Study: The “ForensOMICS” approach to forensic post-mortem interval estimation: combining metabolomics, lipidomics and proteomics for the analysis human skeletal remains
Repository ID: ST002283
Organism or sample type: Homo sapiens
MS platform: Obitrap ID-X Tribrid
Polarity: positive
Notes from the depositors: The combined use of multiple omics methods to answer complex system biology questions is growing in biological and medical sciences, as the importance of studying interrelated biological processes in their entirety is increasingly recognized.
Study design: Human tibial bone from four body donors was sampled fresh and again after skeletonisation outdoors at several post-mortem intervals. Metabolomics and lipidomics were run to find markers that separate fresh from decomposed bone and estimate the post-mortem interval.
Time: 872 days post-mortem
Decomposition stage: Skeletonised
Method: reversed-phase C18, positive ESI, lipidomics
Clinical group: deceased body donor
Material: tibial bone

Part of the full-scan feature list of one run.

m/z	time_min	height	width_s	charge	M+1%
1052.7646	4.24	1.2e6	2	1	67
772.6142	4.24	1.2e6	2	-	-
1020.7690	4.24	1.1e6	20	1	61
866.6705	4.24	1.0e6	32	-	-
1140.8170	4.24	9.2e5	3	1	73
924.1388	4.24	9.0e5	3	-	-
1097.7951	4.24	8.0e5	2	-	-
510.4366	4.24	7.4e5	3	-	-
968.1658	4.24	7.0e5	3	-	-
804.2632	4.24	6.6e5	2	-	-
776.2317	4.25	6.3e5	6	1	75
552.4835	4.28	9.5e5	7	-	-
997.6935	4.28	7.7e5	12	-	-
509.6989	4.34	5.7e5	22	-	-
894.6646	4.35	8.3e5	19	-	-
538.0107	4.35	5.9e5	4	-	-
818.5875	4.35	5.7e5	7	-	-
419.3161	4.38	2.6e6	23	-	-
640.5141	4.38	1.5e6	13	1	45
465.3769	4.38	1.4e6	15	-	-
1125.8257	4.38	8.3e5	3	-	-
877.6611	4.38	6.8e5	28	-	-
626.5345	4.38	6.5e5	18	1	51
525.0430	4.38	5.6e5	4	-	-
749.0378	4.39	1.1e6	5	-	-
887.6094	4.39	6.4e5	7	-	-
700.5579	4.39	5.7e5	5	-	-
583.7435	4.44	9.6e5	3	-	-
648.4887	4.44	7.4e5	13	-	-
469.3610	4.44	6.9e5	19	-	-
539.7184	4.44	6.8e5	2	-	-
537.6761	4.44	6.6e5	8	-	-
493.6504	4.44	5.7e5	5	3	51
508.4571	4.45	6.4e5	8	-	-
669.5489	4.48	2.6e6	18	-	-
642.5295	4.48	2.5e6	13	1	36
647.4849	4.48	1.8e6	11	-	-
624.5192	4.48	1.5e6	6	-	-
652.5504	4.48	1.1e6	7	1	37
771.0507	4.48	1.1e6	5	-	-
466.4106	4.48	1.0e6	3	-	-
730.6182	4.48	1.0e6	7	-	-
571.4600	4.48	1.0e6	5	-	-
496.4211	4.48	9.0e5	11	-	-
880.6129	4.48	8.6e5	3	-	-
447.3473	4.48	8.1e5	13	-	-
622.4394	4.48	7.7e5	5	-	-
589.4823	4.48	7.4e5	10	-	-
902.6277	4.48	7.2e5	5	-	-
802.5936	4.48	7.2e5	5	-	-
946.1526	4.48	7.1e5	7	-	-
731.9603	4.48	6.6e5	4	-	-
628.4991	4.48	6.5e5	6	-	-
601.4704	4.48	6.5e5	6	-	-
1005.7762	4.48	6.2e5	18	-	-
514.3904	4.48	6.1e5	2	-	-
1185.8470	4.48	5.8e5	7	-	-
651.4552	4.48	5.7e5	8	-	-
775.9858	4.48	5.6e5	5	-	-
666.5301	4.51	2.0e6	25	1	44
441.2978	4.51	9.9e5	22	-	-
420.3195	4.51	8.2e5	20	-	-
583.4098	4.51	7.7e5	19	-	-
674.5039	4.53	9.6e5	16	-	-
673.5000	4.56	2.4e6	16	-	-
605.4770	4.56	7.6e5	15	-	-
665.7963	4.62	6.1e5	5	-	-
678.5662	4.71	7.7e5	18	-	-
719.5692	4.74	6.3e5	10	-	-
770.6117	4.76	5.8e5	3	-	-
973.6956	4.77	1.7e6	9	-	-
1000.7160	4.77	1.5e6	11	-	-
836.5883	4.77	1.4e6	2	-	-
858.6034	4.77	1.2e6	3	-	-
974.7279	4.77	1.1e6	12	-	-
784.6285	4.77	9.7e5	5	-	-
800.5661	4.77	9.2e5	10	-	-
707.5426	4.77	9.1e5	5	1	59
665.4196	4.77	8.7e5	3	-	-
615.4915	4.77	8.6e5	9	-	-
702.5878	4.77	6.6e5	6	-	-
878.6360	4.77	6.6e5	11	-	-
824.6232	4.77	1.4e6	10	1	53
629.4735	4.77	1.0e6	6	-	-
1012.7621	4.77	8.6e5	10	-	-
828.6168	4.77	8.2e5	7	1	79
830.6313	4.77	8.2e5	9	-	-
894.6637	4.77	6.8e5	13	-	-
822.6073	4.77	6.5e5	9	-	-
769.6008	4.77	6.2e5	7	-	-
892.6491	4.77	5.6e5	5	-	-
733.5579	4.80	1.8e6	9	1	51
728.6021	4.80	1.7e6	7	1	42
818.5824	4.80	1.7e6	9	1	67
671.4859	4.80	1.6e6	6	-	-
815.5636	4.80	1.6e6	9	1	50
969.7411	4.80	1.3e6	10	-	-
841.5786	4.80	1.3e6	8	1	66
605.4767	4.80	1.2e6	9	1	44
655.4906	4.80	1.2e6	7	1	45
672.4894	4.80	1.2e6	10	-	-
845.6072	4.80	1.1e6	9	1	33
872.6801	4.80	1.1e6	9	1	58
675.5161	4.80	1.0e6	8	-	-
487.3610	4.80	9.7e5	10	-	-
858.6619	4.80	9.1e5	11	-	-
800.6224	4.80	8.8e5	5	1	41
896.6797	4.80	8.8e5	11	-	-
649.5015	4.80	8.6e5	7	-	-
861.6050	4.80	8.5e5	7	-	-
940.7043	4.80	8.2e5	10	-	-
627.4599	4.80	8.0e5	7	-	-
829.5782	4.80	7.9e5	7	-	-
971.7566	4.80	7.4e5	12	-	-
1013.6891	4.80	7.2e5	9	1	47
831.5938	4.80	7.1e5	10	-	-
773.5532	4.80	6.9e5	7	-	-
1026.7414	4.80	6.6e5	13	-	-
805.5775	4.80	6.0e5	13	-	-
517.3710	4.80	5.9e5	10	-	-
575.4127	4.80	5.9e5	5	-	-
803.6013	4.80	5.9e5	7	-	-
873.6041	4.80	5.7e5	7	-	-
856.6486	4.81	1.6e6	10	1	45
854.6331	4.81	1.5e6	9	1	49
837.6264	4.81	1.4e6	10	-	-
986.7446	4.81	1.3e6	9	1	59
631.4918	4.81	1.2e6	9	-	-
850.6391	4.81	1.2e6	9	-	-
1010.7468	4.81	1.2e6	15	1	76
942.7217	4.81	9.6e5	9	1	59
989.6868	4.81	9.5e5	9	-	-
997.6924	4.81	9.3e5	9	-	-
982.7113	4.81	8.5e5	9	-	-
868.6478	4.81	8.2e5	16	-	-
880.6494	4.81	8.2e5	10	1	76
798.6078	4.81	8.1e5	9	1	48
784.5907	4.81	7.3e5	10	1	49
870.6641	4.81	7.1e5	13	1	61
958.7316	4.81	7.0e5	11	-	-
866.6338	4.81	6.7e5	3	-	-
947.6801	4.81	6.3e5	6	-	-
842.6307	4.81	6.2e5	9	-	-
859.5894	4.81	6.2e5	7	-	-
802.5938	4.81	5.6e5	11	-	-
640.5140	4.81	5.6e5	9	-	-
383.3316	4.82	8.7e5	6	-	-
970.7513	4.84	1.5e6	11	-	-
865.6574	4.84	1.1e6	11	-	-
899.6994	4.84	8.9e5	7	-	-
766.5825	4.84	8.6e5	13	-	-
922.6953	4.84	7.2e5	12	-	-
996.7658	4.85	2.2e6	11	1	59
756.6343	4.85	1.4e6	17	1	55
975.7168	4.85	1.1e6	10	-	-
531.3867	4.85	7.2e5	7	-	-
647.4847	4.85	6.1e5	9	-	-
1041.7231	4.85	5.9e5	9	-	-
882.6642	4.86	9.5e5	12	-	-
1036.7689	4.87	2.9e6	3	-	-
864.6545	4.87	2.6e6	9	-	-
1080.7963	4.87	2.6e6	5	1	63
999.7094	4.87	2.6e6	10	-	-
985.7316	4.87	2.4e6	5	-	-
702.5360	4.87	2.4e6	12	-	-
1124.8225	4.87	2.3e6	7	1	72
650.5353	4.87	2.2e6	8	1	34
879.6107	4.87	2.1e6	3	1	37
1052.7638	4.87	2.1e6	8	1	67
959.7177	4.87	1.9e6	6	1	47
898.6955	4.87	1.9e6	9	-	-
1168.8484	4.87	1.8e6	8	1	73
901.6260	4.87	1.7e6	5	1	62
926.7268	4.87	1.7e6	11	1	67
688.5202	4.87	1.6e6	3	-	-
984.7282	4.87	1.5e6	11	-	-
957.6997	4.87	1.4e6	9	-	-
749.0380	4.87	1.4e6	3	-	-
782.6130	4.87	1.4e6	10	-	-
810.6453	4.87	1.3e6	13	1	48
1140.8176	4.87	1.3e6	7	1	57
844.0838	4.87	1.3e6	10	-	-
858.6030	4.87	1.3e6	6	-	-
1184.8431	4.87	1.2e6	6	-	-
1001.7244	4.87	1.2e6	10	-	-
955.6834	4.87	1.2e6	9	-	-
936.7478	4.87	1.2e6	3	-	-
923.6375	4.87	1.1e6	7	-	-
884.6800	4.87	1.1e6	13	1	55
924.7111	4.87	1.1e6	11	-	-
903.6531	4.87	1.1e6	6	-	-
945.6547	4.87	1.1e6	10	-	-
900.7096	4.87	1.0e6	11	1	61
1038.7776	4.87	1.0e6	10	-	-
963.7662	4.87	9.4e5	5	-	-
1002.7535	4.87	9.0e5	20	-	-
792.5987	4.87	9.0e5	14	1	52
821.6323	4.87	9.0e5	2	-	-
801.5836	4.87	9.0e5	12	-	-
628.4627	4.87	9.0e5	16	-	-
921.6867	4.87	8.9e5	16	-	-
915.6909	4.87	8.5e5	11	1	62
492.4053	4.87	8.2e5	6	-	-
969.6637	4.87	8.1e5	9	-	-
897.6831	4.87	7.9e5	11	-	-
1015.7024	4.87	7.8e5	10	-	-
953.6684	4.87	7.6e5	11	-	-
1013.7656	4.87	7.5e5	9	1	80
742.5818	4.87	7.4e5	11	-	-
913.6746	4.87	7.3e5	9	-	-
990.7232	4.87	7.3e5	12	-	-
1018.7523	4.87	7.3e5	3	1	63
1097.7946	4.87	7.3e5	10	-	-
971.6773	4.87	7.2e5	9	-	-
716.5153	4.87	7.2e5	7	-	-
910.1234	4.87	7.1e5	6	-	-
851.6414	4.87	6.9e5	15	-	-
753.9727	4.87	6.7e5	13	-	-
775.4841	4.87	6.7e5	11	2	92
877.6374	4.87	6.5e5	6	-	-
761.5503	4.87	6.3e5	3	-	-
869.6513	4.87	6.3e5	11	-	-
787.5690	4.87	6.0e5	9	-	-
892.6508	4.87	5.8e5	6	-	-
804.6038	4.87	5.8e5	14	-	-
791.5947	4.87	5.7e5	2	-	-
520.4360	4.88	8.0e5	4	-	-
598.4196	4.89	6.1e5	5	-	-
698.5916	4.90	6.9e5	8	1	53
837.0897	4.92	7.6e5	5	-	-
508.4360	4.93	2.0e6	5	1	36
463.3786	4.93	8.7e5	7	-	-
983.7148	5.11	1.3e6	35	-	-
612.4268	5.13	5.9e5	30	-	-
665.7969	5.17	7.4e5	7	-	-
690.9961	5.17	5.8e5	16	-	-
1080.7966	5.20	2.7e6	4	1	59
1006.7891	5.20	2.5e6	11	1	53
1168.8490	5.20	2.5e6	2	-	-
1124.8229	5.20	2.3e6	3	1	64
880.1133	5.20	2.2e6	4	-	-
1008.7363	5.20	2.2e6	5	1	56
876.6582	5.20	2.1e6	5	1	52
964.7108	5.20	2.0e6	7	-	-
772.6151	5.20	1.8e6	2	-	-
920.6855	5.20	1.7e6	5	-	-
1096.7918	5.20	1.6e6	4	-	-
901.6253	5.20	1.6e6	4	2	110
953.7468	5.20	1.5e6	18	-	-
1005.7777	5.20	1.4e6	7	-	-
776.5760	5.20	1.3e6	14	-	-
1184.8447	5.20	1.3e6	5	1	64
1140.8183	5.20	1.3e6	4	1	70
924.1386	5.20	1.2e6	2	-	-
946.1526	5.20	1.1e6	6	-	-
793.0645	5.20	1.1e6	4	-	-
990.7941	5.20	9.9e5	5	1	56
731.4587	5.20	9.7e5	7	2	82
687.4323	5.20	9.5e5	6	2	65
888.1106	5.20	9.2e5	8	-	-
792.5985	5.20	9.1e5	11	-	-
703.5398	5.20	9.0e5	5	-	-
709.4455	5.20	8.9e5	5	2	69
907.7034	5.20	8.6e5	4	-	-
797.4975	5.20	7.2e5	6	2	99
801.0614	5.20	6.5e5	5	-	-
983.7920	5.20	6.2e5	13	-	-
932.1362	5.20	6.1e5	3	-	-
614.4478	5.20	5.6e5	6	-	-
628.5499	5.24	1.1e6	14	1	31
583.4100	5.24	1.1e6	4	-	-
509.6989	5.24	7.5e5	6	3	63
851.2507	5.24	5.9e5	3	-	-
627.1019	5.24	5.7e5	7	-	-
697.5252	5.28	6.3e5	6	1	51
626.5350	5.33	2.4e6	19	1	46
753.4714	5.33	8.3e5	4	-	-
573.4876	5.33	7.4e5	14	1	45
507.4044	5.35	7.0e5	6	-	-
670.5609	5.36	2.9e6	11	1	45
642.5303	5.36	2.3e6	11	1	42
732.5470	5.36	1.2e6	3	-	-
775.4846	5.36	6.3e5	18	-	-
647.4855	5.39	7.7e5	10	1	49
655.5699	5.42	1.3e6	18	-	-
631.4905	5.42	1.1e6	19	-	-
583.4101	5.42	1.0e6	7	-	-
568.4004	5.42	9.8e5	14	-	-
524.3744	5.42	9.6e5	10	-	-
422.3847	5.42	8.1e5	6	-	-
520.3328	5.42	6.0e5	18	-	-
569.0691	5.42	5.9e5	9	-	-
380.3378	5.42	5.7e5	5	-	-
624.5196	5.43	9.0e5	15	-	-
533.4200	5.43	8.3e5	8	-	-
723.5411	5.44	7.0e5	7	-	-
673.5003	5.44	1.8e6	12	1	45
1011.7510	5.44	5.8e5	22	-	-
646.9705	5.44	5.7e5	25	-	-
493.6508	5.44	5.6e5	5	-	-
786.6083	5.45	8.8e5	13	-	-
775.4848	5.45	7.6e5	6	-	-
910.1243	5.45	5.8e5	15	-	-
591.4983	5.46	2.0e6	14	1	38
1124.8236	5.46	1.9e6	7	1	59
1168.8494	5.46	1.8e6	5	1	67
878.6700	5.46	1.3e6	25	1	53
920.6863	5.46	1.3e6	10	-	-
1140.8187	5.46	1.2e6	2	1	59
1096.7925	5.46	1.2e6	9	-	-
1081.8009	5.46	1.2e6	2	1	34
1184.8452	5.46	1.1e6	7	1	60
814.6375	5.46	1.0e6	16	-	-
1053.7684	5.46	9.4e5	5	-	-
1009.7405	5.46	9.3e5	11	-	-
888.1109	5.46	8.0e5	3	-	-
837.0903	5.46	5.7e5	12	-	-
651.4557	5.46	5.7e5	8	-	-
858.6029	5.52	1.6e6	4	-	-
768.5976	5.52	1.4e6	31	-	-
901.6257	5.52	1.4e6	10	1	59
844.0844	5.52	1.3e6	11	-	-
571.4603	5.52	1.1e6	9	-	-
887.6095	5.52	8.7e5	17	1	41
780.5975	5.52	6.2e5	34	-	-
640.5365	5.52	5.6e5	10	-	-
654.5661	5.53	2.9e6	18	-	-
617.5139	5.53	2.7e6	12	-	-
821.5700	5.53	1.6e6	5	-	-
876.6585	5.53	1.6e6	16	-	-
756.5343	5.53	1.3e6	10	-	-
771.0515	5.53	1.1e6	4	-	-
849.6628	5.53	8.0e5	18	-	-
1024.8004	5.53	7.9e5	19	1	74
657.5064	5.55	1.1e6	11	-	-
681.5855	5.59	1.6e6	10	-	-
618.5173	5.59	1.2e6	13	-	-
1169.8530	5.60	1.0e6	5	-	-
968.1657	5.61	6.2e5	7	-	-
879.6113	5.62	1.8e6	3	-	-
524.7088	5.62	9.5e5	17	-	-
769.6005	5.62	8.5e5	21	-	-
979.6833	5.62	6.7e5	6	1	48
735.0223	5.62	6.2e5	4	-	-
537.6763	5.62	6.1e5	2	-	-
761.5493	5.62	5.9e5	14	-	-
768.6347	5.62	5.7e5	15	-	-
607.4932	5.63	1.7e6	11	1	53
974.7277	5.63	1.4e6	25	-	-
629.4735	5.63	9.5e5	12	1	51
558.4160	5.63	8.5e5	3	-	-
902.6291	5.63	7.6e5	3	-	-
589.4827	5.64	8.8e5	8	-	-
508.3260	5.64	5.9e5	8	-	-
634.5120	5.68	1.2e6	12	-	-
523.3358	5.68	6.5e5	4	-	-
590.4841	5.68	5.8e5	9	-	-
1083.7895	5.69	8.7e5	5	1	89
554.3928	5.71	2.2e6	6	1	24
870.6644	5.71	8.8e5	34	-	-
1061.8058	5.71	8.1e5	4	-	-
677.5587	5.71	1.8e6	5	-	-
826.6385	5.71	1.6e6	8	-	-
527.4347	5.71	1.5e6	2	-	-
615.4924	5.71	1.3e6	12	1	45
728.5875	5.71	1.2e6	10	-	-
604.4966	5.71	1.1e6	4	1	34
534.4089	5.71	1.0e6	5	-	-
628.4990	5.71	9.6e5	2	-	-
762.6243	5.71	8.8e5	5	-	-
601.4704	5.71	8.2e5	4	-	-
619.5082	5.71	7.8e5	5	-	-
621.3930	5.71	7.7e5	10	-	-
650.5354	5.71	7.6e5	8	-	-
797.4973	5.71	6.1e5	20	-	-
380.3377	5.71	6.1e5	5	-	-
526.3950	5.71	5.6e5	19	-	-
564.4293	5.72	1.1e6	7	-	-
592.4604	5.75	9.0e5	5	-	-
679.5697	5.76	2.6e6	8	-	-
633.5086	5.76	2.5e6	12	-	-
598.0856	5.76	1.1e6	6	-	-
778.6187	5.76	1.1e6	8	-	-
806.6135	5.76	8.7e5	13	-	-
627.4362	5.76	6.2e5	19	-	-
1013.7682	5.76	6.1e5	26	-	-
716.5152	5.76	6.0e5	8	-	-
827.6424	5.76	5.8e5	23	-	-
655.4909	5.77	1.0e6	9	1	42
866.6701	5.78	2.2e6	17	1	63
1080.7975	5.78	2.2e6	4	-	-
1008.7380	5.78	1.6e6	8	-	-
1096.7920	5.78	1.4e6	3	-	-
834.6445	5.78	1.4e6	9	-	-
1184.8439	5.78	1.3e6	3	-	-
1053.7682	5.78	9.0e5	6	-	-
651.1213	5.78	7.0e5	18	-	-
1126.8291	5.78	6.2e5	9	-	-
788.6410	5.78	5.6e5	6	-	-
519.3771	5.79	9.9e5	16	3	47
